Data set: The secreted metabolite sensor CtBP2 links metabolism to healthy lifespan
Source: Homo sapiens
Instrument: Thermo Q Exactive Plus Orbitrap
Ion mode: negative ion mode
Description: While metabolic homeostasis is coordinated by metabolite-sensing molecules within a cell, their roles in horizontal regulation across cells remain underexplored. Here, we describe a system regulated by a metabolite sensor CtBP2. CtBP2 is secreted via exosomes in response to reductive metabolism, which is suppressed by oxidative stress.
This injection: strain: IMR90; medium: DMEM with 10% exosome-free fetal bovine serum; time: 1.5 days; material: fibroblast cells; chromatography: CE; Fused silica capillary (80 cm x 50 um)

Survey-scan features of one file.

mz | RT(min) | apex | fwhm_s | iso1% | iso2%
70.235 | 11.03 | 1.3e4 | 3 | - | -
884.584 | 11.03 | 1.2e4 | 4 | - | -
817.563 | 11.03 | 1.2e4 | 3 | 56 | -
77.003 | 11.03 | 8.3e3 | 5 | - | -
587.494 | 11.03 | 8.1e3 | 4 | - | -
768.576 | 11.03 | 8.1e3 | 2 | - | -
451.520 | 11.03 | 7.9e3 | 3 | - | -
848.021 | 11.03 | 5.7e3 | 4 | - | -
654.081 | 11.03 | 5.6e3 | 4 | - | -
923.082 | 11.03 | 5.5e3 | 3 | - | -
874.094 | 11.03 | 5.0e3 | 2 | - | -
1028.098 | 11.03 | 5.0e3 | 3 | - | -
799.032 | 11.03 | 4.9e3 | 4 | - | -
632.099 | 11.04 | 3.0e5 | 4 | 13 | 4
693.012 | 11.04 | 2.0e5 | 5 | 16 | 5
730.076 | 11.04 | 1.7e5 | 4 | 15 | 4
843.136 | 11.04 | 6.9e4 | 3 | 20 | 7
606.026 | 11.04 | 5.1e4 | 4 | 12 | -
662.556 | 11.04 | 4.5e4 | 3 | 12 | -
681.088 | 11.04 | 3.5e4 | 3 | - | -
817.062 | 11.04 | 3.2e4 | 3 | 21 | -
941.114 | 11.04 | 3.1e4 | 4 | 27 | -
557.038 | 11.04 | 2.3e4 | 4 | 34 | -
768.074 | 11.04 | 2.0e4 | 3 | - | -
786.606 | 11.04 | 2.0e4 | 3 | - | -
704.003 | 11.04 | 2.0e4 | 5 | 50 | -
835.594 | 11.04 | 2.0e4 | 4 | 53 | -
712.045 | 11.04 | 1.9e4 | 3 | - | -
779.065 | 11.04 | 1.8e4 | 4 | 19 | -
809.521 | 11.04 | 1.8e4 | 5 | 18 | -
422.061 | 11.04 | 1.6e4 | 4 | - | -
742.000 | 11.04 | 1.6e4 | 5 | 45 | -
289.995 | 11.04 | 1.5e4 | 4 | - | -
737.616 | 11.04 | 1.5e4 | 3 | - | -
663.057 | 11.04 | 1.4e4 | 3 | 40 | -
873.592 | 11.04 | 1.3e4 | 3 | - | -
915.040 | 11.04 | 1.2e4 | 4 | 78 | -
971.570 | 11.04 | 1.2e4 | 3 | - | -
922.580 | 11.04 | 1.2e4 | 3 | - | -
892.125 | 11.04 | 1.1e4 | 3 | - | -
681.589 | 11.04 | 9.8e3 | 3 | - | -
693.514 | 11.04 | 9.7e3 | 4 | - | -
953.039 | 11.04 | 9.1e3 | 3 | - | -
787.107 | 11.04 | 9.1e3 | 2 | - | -
933.571 | 11.04 | 8.5e3 | 4 | - | -
896.508 | 11.04 | 8.3e3 | 4 | - | -
1020.559 | 11.04 | 7.2e3 | 4 | - | -
866.552 | 11.04 | 7.0e3 | 4 | 72 | -
81.122 | 11.04 | 7.0e3 | 4 | - | -
779.566 | 11.04 | 6.8e3 | 4 | 51 | -
1039.089 | 11.04 | 6.5e3 | 4 | - | -
907.499 | 11.04 | 5.5e3 | 4 | - | -
892.626 | 11.04 | 5.5e3 | 3 | - | -
990.102 | 11.04 | 5.4e3 | 4 | - | -
632.601 | 11.04 | 5.0e3 | 2 | - | -
501.030 | 11.04 | 4.9e3 | 4 | - | -
88.040 | 11.05 | 2.1e5 | 3 | 3 | -
828.053 | 11.05 | 4.6e4 | 5 | 17 | -
673.547 | 11.05 | 2.5e4 | 4 | - | -
675.001 | 11.05 | 2.4e4 | 6 | 19 | -
211.025 | 11.05 | 2.1e4 | 6 | - | -
624.558 | 11.05 | 2.0e4 | 4 | - | -
120.981 | 11.05 | 1.8e4 | 6 | - | -
730.577 | 11.05 | 8.8e3 | 4 | - | -
636.984 | 11.05 | 7.2e3 | 4 | - | -
403.053 | 11.05 | 6.0e3 | 5 | - | -
403.007 | 11.05 | 4.9e3 | 6 | - | -
176.936 | 11.05 | 5.9e4 | 7 | - | -
395.037 | 11.05 | 1.7e4 | 4 | - | -
655.516 | 11.05 | 1.3e4 | 4 | - | -
752.992 | 11.05 | 1.0e4 | 6 | - | -
858.510 | 11.05 | 8.6e3 | 6 | - | -
541.022 | 11.05 | 5.8e3 | 6 | - | -
281.480 | 11.05 | 5.7e3 | 8 | - | -
683.018 | 11.05 | 5.5e3 | 5 | - | -
405.982 | 11.06 | 1.3e5 | 8 | - | -
617.017 | 11.06 | 1.1e5 | 6 | 9 | -
714.994 | 11.06 | 3.7e4 | 7 | - | -
184.001 | 11.06 | 2.3e4 | 4 | - | -
771.524 | 11.06 | 1.1e4 | 3 | - | -
926.030 | 11.06 | 1.1e4 | 6 | - | -
152.534 | 11.06 | 8.9e3 | 4 | - | -
666.006 | 11.06 | 8.2e3 | 5 | - | -
493.014 | 11.06 | 7.6e3 | 3 | - | -
329.987 | 11.06 | 6.8e3 | 8 | - | -
877.043 | 11.06 | 6.8e3 | 5 | - | -
306.076 | 11.06 | 5.9e3 | 4 | - | -
820.512 | 11.06 | 5.6e3 | 6 | - | -
763.983 | 11.06 | 5.2e3 | 2 | - | -
638.999 | 11.06 | 4.8e3 | 3 | - | -
422.087 | 11.07 | 7.9e4 | 5 | 19 | 6
210.540 | 11.07 | 2.5e4 | 4 | 21 | -
633.122 | 11.07 | 9.4e3 | 3 | - | -
812.971 | 11.07 | 7.5e3 | 3 | - | -
281.978 | 11.07 | 6.9e3 | 5 | - | -
144.992 | 11.07 | 6.0e3 | 49 | - | -
503.959 | 11.08 | 4.9e4 | 9 | - | -
520.063 | 11.08 | 1.0e4 | 4 | - | -
601.935 | 11.09 | 2.0e4 | 3 | - | -
693.996 | 11.09 | 1.7e4 | 3 | 16 | -
465.982 | 11.09 | 1.1e4 | 5 | - | -
699.912 | 11.09 | 8.5e3 | 2 | - | -
386.016 | 11.09 | 7.0e3 | 4 | - | -
236.902 | 11.10 | 6.4e3 | 3 | - | -
76.970 | 11.11 | 1.6e4 | 13 | - | -
488.876 | 11.11 | 1.4e4 | 4 | - | -
586.854 | 11.11 | 7.8e3 | 3 | - | -
334.879 | 11.11 | 7.6e3 | 3 | - | -
610.799 | 11.11 | 1.1e4 | 3 | - | -
512.822 | 11.11 | 8.3e3 | 4 | - | -
96.971 | 11.13 | 6.1e3 | 5 | - | -
970.390 | 11.15 | 6.4e3 | 4 | - | -
776.892 | 11.16 | 1.6e4 | 7 | 15 | -
680.918 | 11.16 | 1.1e4 | 7 | - | -
485.969 | 11.16 | 1.1e4 | 5 | - | -
75.437 | 11.16 | 8.1e3 | 7 | - | -
483.065 | 11.16 | 5.3e3 | 6 | - | -
241.478 | 11.17 | 9.0e4 | 4 | 29 | -
520.916 | 11.17 | 5.8e3 | 4 | - | -
281.972 | 11.17 | 5.7e3 | 3 | - | -
120.742 | 11.17 | 5.4e3 | 5 | - | -
591.922 | 11.17 | 4.7e3 | 5 | - | -
920.899 | 11.17 | 1.3e4 | 4 | - | -
493.945 | 11.17 | 5.9e3 | 4 | 32 | -
1015.918 | 11.17 | 5.1e3 | 4 | 83 | -
678.914 | 11.18 | 2.1e5 | 7 | 13 | -
966.930 | 11.18 | 7.6e4 | 3 | 26 | 8
602.919 | 11.18 | 2.0e4 | 6 | 10 | -
969.888 | 11.18 | 1.1e4 | 4 | 28 | -
403.991 | 11.18 | 1.1e4 | 4 | - | -
323.028 | 11.18 | 7.0e3 | 4 | - | -
1027.389 | 11.18 | 6.3e3 | 3 | - | -
746.012 | 11.18 | 5.4e3 | 4 | - | -
300.950 | 11.18 | 5.4e3 | 8 | - | -
504.942 | 11.19 | 2.4e4 | 6 | 13 | -
200.994 | 11.19 | 1.8e4 | 2 | - | -
1018.876 | 11.19 | 7.4e3 | 3 | - | -
978.402 | 11.19 | 5.7e3 | 4 | - | -
564.951 | 11.19 | 4.9e3 | 5 | - | -
251.961 | 11.19 | 4.8e3 | 7 | - | -
700.896 | 11.20 | 7.4e3 | 7 | - | -
75.561 | 11.21 | 1.6e4 | 6 | - | -
874.869 | 11.21 | 8.9e3 | 8 | - | -
230.986 | 11.21 | 5.0e3 | 15 | - | -
80.963 | 11.24 | 6.0e3 | 35 | - | -
176.936 | 11.24 | 3.9e4 | 12 | - | -
108.996 | 11.24 | 3.8e4 | 11 | - | -
94.981 | 11.27 | 5.0e4 | 19 | - | -
174.947 | 11.28 | 4.3e4 | 19 | - | -
137.040 | 11.28 | 6.8e3 | 4 | - | -
275.088 | 11.29 | 3.0e4 | 5 | 17 | -
236.023 | 11.29 | 1.8e4 | 4 | 8 | -
76.970 | 11.29 | 1.7e4 | 4 | - | -
154.947 | 11.29 | 5.1e3 | 13 | - | -
181.072 | 11.30 | 2.2e4 | 9 | - | -
75.009 | 11.31 | 9.2e3 | 5 | - | -
75.562 | 11.32 | 2.3e4 | 16 | - | -
98.974 | 11.32 | 8.1e3 | 13 | - | -
261.073 | 11.36 | 2.4e4 | 5 | - | -
584.843 | 11.37 | 5.2e3 | 6 | - | -
76.970 | 11.38 | 1.8e4 | 6 | - | -
560.898 | 11.38 | 1.6e4 | 6 | - | -
508.986 | 11.38 | 1.1e4 | 4 | 16 | -
682.820 | 11.38 | 5.6e3 | 6 | - | -
356.999 | 11.38 | 5.6e3 | 4 | - | -
168.991 | 11.39 | 1.2e5 | 5 | 4 | 1
266.967 | 11.39 | 6.5e4 | 6 | 3 | 3
364.944 | 11.39 | 6.1e4 | 7 | - | -
338.988 | 11.39 | 4.7e4 | 5 | 8 | -
436.965 | 11.39 | 3.6e4 | 4 | 6 | 4
176.936 | 11.39 | 3.6e4 | 4 | - | -
462.921 | 11.39 | 2.7e4 | 6 | 6 | -
284.978 | 11.39 | 1.4e4 | 5 | - | -
534.942 | 11.39 | 1.1e4 | 4 | - | -
382.955 | 11.39 | 1.1e4 | 5 | - | -
632.919 | 11.39 | 5.2e3 | 5 | - | -
658.874 | 11.40 | 5.4e3 | 5 | - | -
108.996 | 11.43 | 3.9e4 | 9 | - | -
87.009 | 11.43 | 6.4e3 | 16 | - | -
181.072 | 11.43 | 3.2e4 | 8 | - | -
174.947 | 11.44 | 4.3e4 | 6 | - | -
214.006 | 11.44 | 4.8e3 | 4 | - | -
429.020 | 11.45 | 8.0e3 | 6 | - | -
76.970 | 11.47 | 1.9e4 | 5 | - | -
98.974 | 11.47 | 8.3e3 | 12 | - | -
108.996 | 11.48 | 3.9e4 | 6 | - | -
312.999 | 11.49 | 9.2e3 | 5 | - | -
94.981 | 11.50 | 4.8e4 | 18 | - | -
176.936 | 11.50 | 4.0e4 | 3 | - | -
75.562 | 11.50 | 1.8e4 | 2 | - | -
174.947 | 11.54 | 4.4e4 | 3 | - | -
75.562 | 11.54 | 1.9e4 | 8 | - | -
236.902 | 11.54 | 1.4e4 | 184 | - | -
176.936 | 11.55 | 4.3e4 | 4 | - | -
181.072 | 11.55 | 3.8e4 | 5 | - | -
608.835 | 11.55 | 6.3e3 | 85 | - | -
173.082 | 11.56 | 6.8e3 | 5 | - | -
144.992 | 11.56 | 5.3e3 | 85 | - | -
108.996 | 11.58 | 3.7e4 | 8 | - | -
280.960 | 11.58 | 7.5e3 | 5 | - | -
